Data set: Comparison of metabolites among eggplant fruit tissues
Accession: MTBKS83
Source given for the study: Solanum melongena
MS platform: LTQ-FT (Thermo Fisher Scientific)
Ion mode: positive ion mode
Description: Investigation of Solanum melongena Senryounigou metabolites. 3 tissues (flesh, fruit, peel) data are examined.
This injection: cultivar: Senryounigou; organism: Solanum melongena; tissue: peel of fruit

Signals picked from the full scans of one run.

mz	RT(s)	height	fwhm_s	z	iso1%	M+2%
377.031	607	5.0e2	76	-	-	-
304.648	607	4.8e2	76	-	-	-
470.358	607	4.4e2	73	-	-	-
378.016	610	1.1e3	42	-	-	-
551.831	610	5.9e2	15	-	-	-
1118.814	613	1.1e3	122	-	-	-
469.363	613	3.4e2	55	-	-	-
376.019	616	9.4e2	18	-	-	-
324.207	616	8.1e2	80	-	-	-
1140.565	616	5.9e2	80	-	-	-
1141.709	616	4.7e2	77	-	-	-
379.032	616	2.8e2	24	-	-	-
1118.689	619	1.6e3	230	-	-	-
1118.774	619	1.1e3	46	-	-	-
392.288	619	4.8e2	92	-	-	-
436.342	622	6.5e2	61	-	-	-
810.791	622	3.8e2	21	-	-	-
1104.675	622	3.5e2	21	-	-	-
1124.681	625	6.9e2	36	-	-	-
811.354	625	6.3e2	61	-	-	-
613.159	628	8.9e2	15	-	-	-
378.029	628	6.3e2	151	-	-	-
379.045	628	4.0e2	190	-	-	-
810.505	628	3.3e2	27	-	-	-
625.304	628	3.2e2	33	-	-	-
551.305	628	2.7e2	24	-	-	-
625.290	631	6.3e2	30	-	-	-
380.012	631	3.6e2	58	-	-	-
810.963	634	1.1e3	89	2	54	-
1124.704	634	4.8e2	36	-	-	-
612.209	634	3.8e2	36	-	-	-
811.946	634	3.5e2	24	-	-	-
610.299	637	6.7e2	277	-	-	-
1142.660	637	6.5e2	55	-	-	-
1118.552	637	4.9e2	80	-	-	-
391.285	640	2.3e3	110	-	-	-
266.232	640	6.1e2	55	-	-	-
405.454	640	4.8e2	33	-	-	-
391.264	640	3.0e2	31	-	-	-
810.898	643	1.0e3	18	-	-	-
